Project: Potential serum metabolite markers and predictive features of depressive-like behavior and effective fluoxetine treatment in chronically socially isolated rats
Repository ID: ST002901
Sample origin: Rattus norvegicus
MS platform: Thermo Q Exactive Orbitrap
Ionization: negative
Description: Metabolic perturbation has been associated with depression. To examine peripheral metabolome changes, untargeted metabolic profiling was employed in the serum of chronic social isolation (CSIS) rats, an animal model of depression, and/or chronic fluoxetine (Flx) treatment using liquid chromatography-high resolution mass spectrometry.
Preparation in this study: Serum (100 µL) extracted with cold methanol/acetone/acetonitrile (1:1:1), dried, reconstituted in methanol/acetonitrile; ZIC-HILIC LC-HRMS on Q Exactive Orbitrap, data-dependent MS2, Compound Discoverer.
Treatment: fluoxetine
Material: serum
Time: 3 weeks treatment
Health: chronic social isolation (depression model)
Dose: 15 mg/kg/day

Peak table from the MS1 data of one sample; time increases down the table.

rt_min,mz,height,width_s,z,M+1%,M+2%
4.66,240.979,6.2e4,20,-,-,-
4.66,74.678,5.0e4,13,-,-,-
4.66,93.010,4.6e4,59,-,-,-
4.66,718.521,4.5e4,23,-,-,-
4.66,310.116,4.2e4,16,-,-,-
4.66,175.033,3.7e4,60,-,-,-
4.66,491.080,3.7e4,20,-,-,-
4.66,398.936,2.8e4,23,-,-,-
4.66,135.896,2.7e4,43,-,-,-
4.66,199.806,2.2e4,33,-,-,-
4.66,204.040,2.2e4,40,-,-,-
4.66,81.953,2.1e4,13,-,-,-
4.66,69.009,2.1e4,195,-,-,-
4.66,407.029,2.1e4,16,-,-,-
4.66,289.038,2.1e4,23,-,-,-
4.66,131.039,2.0e4,27,-,-,-
4.66,329.968,2.0e4,30,-,-,-
4.66,179.883,1.8e4,27,-,-,-
4.66,233.155,1.7e4,69,-,-,-
4.66,173.083,1.6e4,73,-,-,-
4.66,124.973,1.3e4,75,-,-,-
4.72,229.977,5.4e5,20,1,9,4
4.72,79.957,2.1e5,20,-,-,-
4.72,445.001,7.6e4,20,-,-,-
4.72,108.047,6.4e4,23,-,-,-
4.72,677.031,5.5e4,23,-,-,-
4.72,152.036,5.3e4,23,-,-,-
4.72,211.969,4.9e4,17,-,-,-
4.72,541.161,3.9e4,17,-,-,-
4.72,504.968,3.8e4,20,-,-,-
4.72,542.112,3.5e4,13,-,-,-
4.72,150.021,2.9e4,17,-,-,-
4.72,658.012,2.8e4,13,-,-,-
4.72,212.035,2.5e4,20,-,-,-
4.72,442.986,2.2e4,17,-,-,-
4.72,352.060,1.8e4,86,-,-,-
4.72,274.950,1.8e4,89,-,-,-
4.72,329.103,1.6e4,17,-,-,-
4.72,221.013,1.4e4,43,-,-,-
4.77,123.047,1.4e5,13,-,-,-
4.77,167.036,8.8e4,16,-,-,-
4.77,233.048,2.0e4,43,-,-,-
4.77,114.029,1.5e4,126,-,-,-
4.83,137.037,5.8e5,16,1,8,-
4.83,203.038,2.4e5,36,-,-,-
4.83,431.076,6.0e4,16,-,-,-
4.83,93.047,5.0e4,20,-,-,-
4.83,242.013,3.8e4,13,-,-,-
4.83,278.070,3.7e4,30,-,-,-
4.83,466.984,2.0e4,16,-,-,-
4.88,246.992,8.3e4,17,-,-,-
4.88,387.050,7.4e4,16,-,-,-
4.88,209.067,6.5e4,43,-,-,-
4.88,299.077,6.2e4,20,-,-,-
4.88,173.058,4.0e4,30,-,-,-
4.88,219.032,3.0e4,26,-,-,-
4.88,89.008,2.3e4,89,-,-,-
4.88,150.036,1.6e4,50,-,-,-
4.88,286.039,1.6e4,13,-,-,-
4.94,218.067,2.4e5,23,-,-,-
4.94,134.049,2.3e5,16,-,-,-
4.94,410.016,8.4e4,13,-,-,-
4.94,296.980,5.3e4,17,-,-,-
4.94,294.102,5.0e4,20,-,-,-
4.94,445.190,4.1e4,36,-,-,-
4.94,175.017,3.6e4,46,-,-,-
4.94,206.014,2.6e4,17,-,-,-
4.94,536.080,1.7e4,20,-,-,-
4.94,567.317,1.5e4,16,-,-,-
4.99,220.977,3.6e4,30,-,-,-
4.99,293.124,2.5e4,56,-,-,-
4.99,350.072,2.5e4,20,-,-,-
4.99,233.028,1.3e4,26,-,-,-
4.99,512.269,1.2e4,17,-,-,-
4.99,417.176,1.1e4,66,-,-,-
5.05,71.014,1.7e5,16,-,-,-
5.05,254.993,1.1e5,23,-,-,-
5.05,323.071,1.0e5,20,1,19,-
5.05,176.018,9.1e4,23,-,-,-
5.05,373.039,7.1e4,17,-,-,-
5.05,260.002,7.0e4,26,-,-,-
5.05,255.000,5.5e4,20,-,-,-
5.05,372.055,3.0e4,20,-,-,-
5.05,259.018,2.9e4,23,-,-,-
5.05,254.873,2.1e4,17,-,-,-
5.05,162.024,2.1e4,17,-,-,-
5.05,531.854,2.0e4,23,-,-,-
5.05,305.060,2.0e4,13,-,-,-
5.05,386.066,1.6e4,16,-,-,-
5.05,107.051,1.2e4,13,-,-,-
5.10,230.997,5.3e5,23,1,9,-
5.10,195.052,2.3e5,63,1,7,-
5.10,185.023,2.2e5,30,-,-,-
5.10,149.046,1.9e5,23,-,-,-
5.10,239.077,8.9e4,33,-,-,-
5.10,188.003,8.2e4,20,-,-,-
5.10,187.020,8.0e4,30,-,-,-
5.10,89.002,7.5e4,26,-,-,-
5.10,131.036,7.1e4,20,-,-,-
5.10,63.747,7.1e4,23,-,-,-
5.10,553.301,6.1e4,23,-,-,-
5.10,197.007,4.4e4,46,-,-,-
5.10,205.072,3.6e4,26,-,-,-
5.10,237.062,3.2e4,26,-,-,-
5.10,248.078,2.3e4,20,-,-,-
5.10,252.979,2.0e4,17,-,-,-
5.10,156.031,1.7e4,26,-,-,-
5.10,190.073,1.7e4,30,-,-,-
5.10,347.135,1.5e4,33,-,-,-
5.10,303.033,1.3e4,23,-,-,-
5.10,100.005,1.3e4,23,-,-,-
5.10,171.987,1.3e4,33,-,-,-
5.10,99.046,1.2e4,66,-,-,-
5.16,157.028,2.0e5,13,-,-,-
5.16,178.881,1.1e5,13,-,-,-
5.16,130.052,1.0e5,33,-,-,-
5.16,146.967,4.8e4,33,-,-,-
5.16,212.042,3.1e4,30,-,-,-
5.16,199.806,3.1e4,20,-,-,-
5.16,255.089,2.3e4,40,-,-,-
5.16,255.072,1.9e4,36,-,-,-
5.16,421.147,1.8e4,20,-,-,-
5.16,92.008,1.4e4,26,-,-,-
5.21,308.073,5.5e5,17,1,8,-
5.21,335.109,2.8e5,17,1,15,-
5.21,113.026,2.6e5,69,-,-,-
5.21,351.104,1.4e5,17,1,14,-
5.21,421.110,1.2e5,17,-,-,-
5.21,458.087,1.1e5,13,-,-,-
5.21,163.062,1.0e5,46,-,-,-
5.21,361.089,7.7e4,13,-,-,-
5.21,433.158,6.5e4,13,-,-,-
5.21,146.029,6.4e4,46,-,-,-
5.21,132.031,5.6e4,23,-,-,-
5.21,125.073,5.2e4,20,-,-,-
5.21,175.018,5.1e4,56,-,-,-
5.21,175.034,4.9e4,43,-,-,-
5.21,365.120,4.4e4,17,-,-,-
5.21,265.083,4.1e4,20,-,-,-
5.21,155.047,2.4e4,17,-,-,-
5.21,378.159,2.0e4,59,-,-,-
5.21,162.979,1.9e4,30,-,-,-
5.21,186.042,1.9e4,99,-,-,-
5.21,189.998,1.8e4,33,-,-,-
5.21,112.042,1.7e4,23,-,-,-
5.21,385.087,1.4e4,13,-,-,-
5.21,348.112,1.4e4,20,-,-,-
5.21,204.088,1.3e4,69,-,-,-
5.21,188.070,1.3e4,13,-,-,-
5.21,269.088,1.2e4,33,-,-,-
5.21,116.922,1.1e4,26,-,-,-
5.21,345.155,8.2e3,20,-,-,-
5.27,185.013,5.5e5,20,1,3,4
5.27,115.005,5.5e5,40,1,4,-
5.27,167.057,4.8e5,13,1,7,5
5.27,245.114,4.4e5,20,1,10,-
5.27,122.977,3.2e5,56,-,-,-
5.27,157.015,2.3e5,69,1,6,-
5.27,159.025,2.2e5,13,-,-,-
5.27,219.068,1.9e5,20,1,8,-
5.27,251.095,1.4e5,13,-,-,-
5.27,305.033,1.4e5,20,1,16,-
5.27,211.083,1.1e5,17,-,-,-
5.27,235.063,1.0e5,20,-,-,-
5.27,250.068,9.0e4,20,-,-,-
5.27,145.063,5.6e4,20,-,-,-
5.27,323.060,5.3e4,26,-,-,-
5.27,305.069,5.1e4,17,-,-,-
5.27,265.148,4.7e4,59,-,-,-
5.27,204.052,4.5e4,26,-,-,-
5.27,218.072,3.9e4,20,-,-,-
5.27,223.050,3.6e4,13,-,-,-
5.27,272.050,3.4e4,17,-,-,-
5.27,380.175,3.2e4,46,-,-,-
5.27,127.053,3.1e4,26,-,-,-
5.27,234.067,2.6e4,13,-,-,-
5.27,107.025,2.5e4,79,-,-,-
5.27,94.926,2.4e4,30,-,-,-
5.27,236.060,1.9e4,23,-,-,-
5.27,263.077,1.6e4,17,-,-,-
5.27,195.034,1.6e4,33,-,-,-
5.27,281.091,1.5e4,13,-,-,-
5.27,243.012,1.5e4,13,-,-,-
5.27,124.973,1.5e4,66,-,-,-
5.27,246.008,1.2e4,13,-,-,-
5.27,62.985,9.7e3,20,-,-,-
5.33,411.108,1.0e5,20,-,-,-
5.33,106.024,9.7e4,89,-,-,-
5.33,337.039,5.3e4,30,-,-,-
5.33,201.054,5.3e4,13,-,-,-
5.33,175.019,4.6e4,26,-,-,-
5.33,421.135,4.5e4,17,-,-,-
5.33,438.127,4.0e4,17,-,-,-
5.33,234.008,3.8e4,13,-,-,-
5.33,413.105,3.0e4,20,-,-,-
5.33,92.929,2.7e4,33,-,-,-
5.33,339.054,2.3e4,23,-,-,-
5.33,539.286,2.2e4,20,-,-,-
5.33,339.200,2.1e4,73,-,-,-
5.33,232.984,2.0e4,43,-,-,-
5.33,175.037,2.0e4,33,-,-,-
5.33,102.958,1.7e4,50,-,-,-
5.33,297.062,1.7e4,53,-,-,-
5.33,191.057,1.7e4,36,-,-,-
5.33,111.010,1.5e4,66,-,-,-
5.33,121.945,1.4e4,33,-,-,-
5.38,277.002,4.4e5,23,1,10,5
5.38,456.072,1.2e5,17,-,-,-
5.38,429.082,5.9e4,13,-,-,-
5.38,135.031,3.3e4,33,-,-,-
5.38,165.078,3.2e4,10,-,-,-
5.38,343.140,2.7e4,20,-,-,-
5.43,431.142,7.5e4,17,-,-,-
5.43,197.046,7.0e4,20,-,-,-
5.43,521.072,6.6e4,17,-,-,-
5.43,119.948,4.0e4,36,-,-,-
5.43,307.969,1.7e4,20,-,-,-
5.43,120.998,1.6e4,33,-,-,-
5.43,191.995,1.6e4,56,-,-,-
5.49,86.000,3.7e5,73,-,-,-
5.49,472.066,2.0e5,20,1,25,-
5.49,367.045,5.4e4,23,-,-,-
5.49,148.042,5.0e4,20,-,-,-
5.49,162.840,4.8e4,26,-,-,-
5.49,341.079,3.7e4,20,-,-,-
5.49,183.006,3.6e4,60,-,-,-
5.49,291.098,2.9e4,13,-,-,-
5.49,82.030,2.9e4,13,-,-,-
5.49,294.065,2.7e4,20,-,-,-
5.49,401.083,2.6e4,20,-,-,-
5.49,153.032,2.5e4,17,-,-,-
5.49,182.023,1.5e4,17,-,-,-
5.49,145.925,1.3e4,40,-,-,-
5.49,187.862,1.3e4,17,-,-,-
5.49,138.972,9.2e3,50,-,-,-
5.55,110.026,3.5e5,17,-,-,-
5.55,111.021,3.3e5,20,-,-,-
5.55,230.115,3.2e5,20,-,-,-
5.55,487.132,3.0e5,13,-,-,-
5.55,359.073,2.0e5,17,-,-,-
5.55,363.105,1.8e5,20,1,14,-
5.55,200.057,1.6e5,20,-,-,-
5.55,152.036,1.5e5,17,-,-,-
5.55,140.037,1.4e5,17,-,-,-
5.55,122.026,1.1e5,17,-,-,-
5.55,523.108,9.8e4,17,-,-,-
5.55,244.060,7.4e4,13,-,-,-
5.55,474.184,6.4e4,13,-,-,-
5.55,406.963,6.4e4,20,-,-,-
5.55,375.130,5.7e4,30,-,-,-
5.55,390.098,5.6e4,17,-,-,-
5.55,160.843,5.2e4,30,-,-,-
5.55,311.050,5.2e4,13,-,-,-
5.55,391.100,4.2e4,17,-,-,-
5.55,124.042,3.8e4,23,-,-,-
5.55,372.105,3.7e4,10,-,-,-
5.55,60.767,3.6e4,17,-,-,-
5.55,371.005,3.6e4,17,-,-,-
5.55,365.066,3.5e4,17,-,-,-
5.55,373.002,3.4e4,13,-,-,-
5.55,280.950,3.2e4,13,-,-,-
5.55,87.007,3.2e4,165,-,-,-
5.55,525.105,2.9e4,13,-,-,-
5.55,79.957,2.4e4,26,-,-,-
5.55,357.075,2.3e4,17,-,-,-
5.55,69.761,2.3e4,13,-,-,-
5.55,123.010,2.2e4,26,-,-,-
5.55,187.110,1.9e4,17,-,-,-
5.55,72.268,1.8e4,13,-,-,-
5.55,569.253,1.6e4,13,-,-,-
5.55,555.238,1.6e4,13,-,-,-
5.55,211.047,1.5e4,63,-,-,-
5.55,393.115,1.5e4,23,-,-,-
5.55,164.837,1.2e4,26,-,-,-
5.55,127.041,1.1e4,46,-,-,-
5.55,415.161,1.0e4,46,-,-,-
5.60,475.066,9.2e4,13,1,21,-
5.60,404.967,5.4e4,20,-,-,-
5.60,513.136,5.1e4,13,-,-,-
5.60,505.077,4.1e4,20,-,-,-
5.60,297.956,3.3e4,17,-,-,-
5.60,758.356,3.1e4,20,-,-,-
5.60,485.978,3.0e4,16,-,-,-
5.60,402.116,2.6e4,13,-,-,-
5.60,408.961,2.5e4,20,-,-,-
5.60,293.110,2.2e4,23,-,-,-
5.60,129.977,8.4e3,26,-,-,-
5.66,230.997,5.8e5,20,1,10,5
5.66,160.041,5.8e5,20,-,-,-
5.66,91.004,4.4e5,53,-,-,-
5.66,261.007,3.5e5,20,1,10,5
5.66,424.103,2.7e5,16,-,-,-
5.66,536.209,1.9e5,13,1,26,-
5.66,173.010,1.7e5,20,-,-,-
5.66,246.992,1.5e5,20,1,10,-
5.66,152.999,8.0e4,13,-,-,-
5.66,583.255,7.0e4,16,1,33,-
5.66,93.010,6.0e4,46,-,-,-
5.66,89.034,5.6e4,36,-,-,-
5.66,150.024,5.4e4,20,-,-,-
5.66,145.052,5.0e4,119,-,-,-
5.66,159.034,4.8e4,16,-,-,-
5.66,138.032,3.9e4,106,-,-,-
5.66,151.041,3.3e4,30,-,-,-
5.66,240.009,3.1e4,13,-,-,-
5.66,244.029,2.6e4,23,-,-,-
5.66,79.957,2.5e4,16,-,-,-
5.66,177.035,2.3e4,26,-,-,-
5.66,121.006,2.1e4,20,-,-,-
5.66,60.000,2.1e4,16,-,-,-
5.66,525.270,2.1e4,20,-,-,-
5.66,353.200,1.4e4,30,-,-,-
5.66,165.907,1.4e4,63,-,-,-
5.66,206.050,1.4e4,33,-,-,-
5.66,138.861,1.1e4,33,-,-,-
5.66,157.052,1.1e4,33,-,-,-
5.66,144.961,1.1e4,59,-,-,-
5.66,186.915,9.6e3,30,-,-,-
5.71,269.067,1.6e5,16,1,18,-
5.71,158.047,1.1e5,23,-,-,-
5.71,135.972,9.4e4,50,-,-,-
5.71,481.002,8.7e4,13,-,-,-
5.71,188.987,6.9e4,20,-,-,-
5.71,472.001,5.1e4,13,-,-,-
5.71,570.194,4.8e4,13,-,-,-
5.71,324.975,3.2e4,13,-,-,-
5.71,195.812,3.1e4,40,-,-,-
5.71,516.139,2.6e4,13,-,-,-
5.71,233.048,2.3e4,40,-,-,-
5.71,216.057,1.8e4,33,-,-,-
5.71,94.005,1.8e4,92,-,-,-
5.71,188.046,1.7e4,20,-,-,-
5.71,118.017,1.5e4,92,-,-,-
5.71,297.153,1.4e4,109,-,-,-
5.77,533.144,1.4e5,13,1,19,-
5.77,473.181,1.1e5,16,-,-,-
5.77,567.129,1.0e5,16,-,-,-
5.77,755.290,6.2e4,13,-,-,-
5.77,470.349,5.6e4,13,-,-,-
5.77,135.031,2.8e4,13,-,-,-
5.77,524.141,1.4e4,17,-,-,-
5.82,91.004,5.4e5,23,-,-,-
5.82,232.976,4.0e5,17,-,-,-
5.82,173.058,3.4e5,20,1,6,-
5.82,231.099,2.3e5,23,1,13,-
5.82,203.038,2.2e5,59,-,-,-
5.82,619.272,2.1e5,30,1,30,-
5.82,308.117,2.0e5,20,1,14,-
5.82,66.010,1.7e5,145,-,-,-
5.82,235.069,1.6e5,13,-,-,-
5.82,157.038,1.3e5,13,-,-,-
5.82,96.010,1.2e5,53,-,-,-
5.82,175.062,1.1e5,16,-,-,-
5.82,236.971,1.0e5,16,-,-,-
5.82,507.165,9.2e4,13,1,22,-
5.82,362.101,9.0e4,20,-,-,-
5.82,364.017,6.6e4,20,-,-,-
5.82,186.093,5.6e4,20,-,-,-
5.82,189.041,5.6e4,40,-,-,-
5.82,155.047,4.7e4,13,-,-,-
5.82,807.429,3.8e4,23,-,-,-
5.82,468.333,3.6e4,13,-,-,-
5.82,432.151,3.4e4,23,-,-,-
5.82,841.416,2.4e4,13,-,-,-
5.82,629.299,2.4e4,26,-,-,-
5.82,200.998,2.0e4,13,-,-,-
5.82,154.016,1.4e4,59,-,-,-
5.82,165.020,1.4e4,53,-,-,-
5.82,172.062,1.3e4,23,-,-,-
5.82,327.109,1.1e4,23,-,-,-
5.82,126.032,8.3e3,26,-,-,-
5.88,187.043,2.4e5,59,-,-,-
5.88,389.120,2.2e5,20,1,16,6
5.88,336.152,1.8e5,23,-,-,-
5.88,282.135,1.7e5,20,1,15,-
5.88,206.083,1.3e5,20,1,9,-
5.88,502.157,1.1e5,23,1,30,-
5.88,71.014,1.1e5,20,-,-,-
5.88,276.018,9.3e4,17,-,-,-
5.88,653.257,9.1e4,17,1,37,-
5.88,444.333,6.3e4,13,-,-,-
5.88,217.053,5.8e4,56,-,-,-
5.88,144.083,4.8e4,20,-,-,-
5.88,219.032,4.0e4,63,-,-,-
5.88,153.020,4.0e4,20,-,-,-
5.88,99.927,3.5e4,106,-,-,-
5.88,109.031,3.1e4,17,-,-,-
5.88,399.148,3.1e4,17,-,-,-
5.88,208.062,2.2e4,17,-,-,-
5.88,364.098,2.2e4,23,-,-,-
5.88,291.159,2.1e4,13,-,-,-
5.88,626.289,2.0e4,17,-,-,-
5.88,411.102,1.6e4,17,-,-,-
5.88,216.110,1.5e4,20,-,-,-
5.88,144.104,1.4e4,13,-,-,-
5.88,294.094,1.2e4,13,-,-,-
5.93,255.233,3.6e4,13,-,-,-
5.93,292.086,3.1e4,17,-,-,-
5.93,303.054,2.5e4,23,-,-,-
5.93,286.039,1.9e4,13,-,-,-
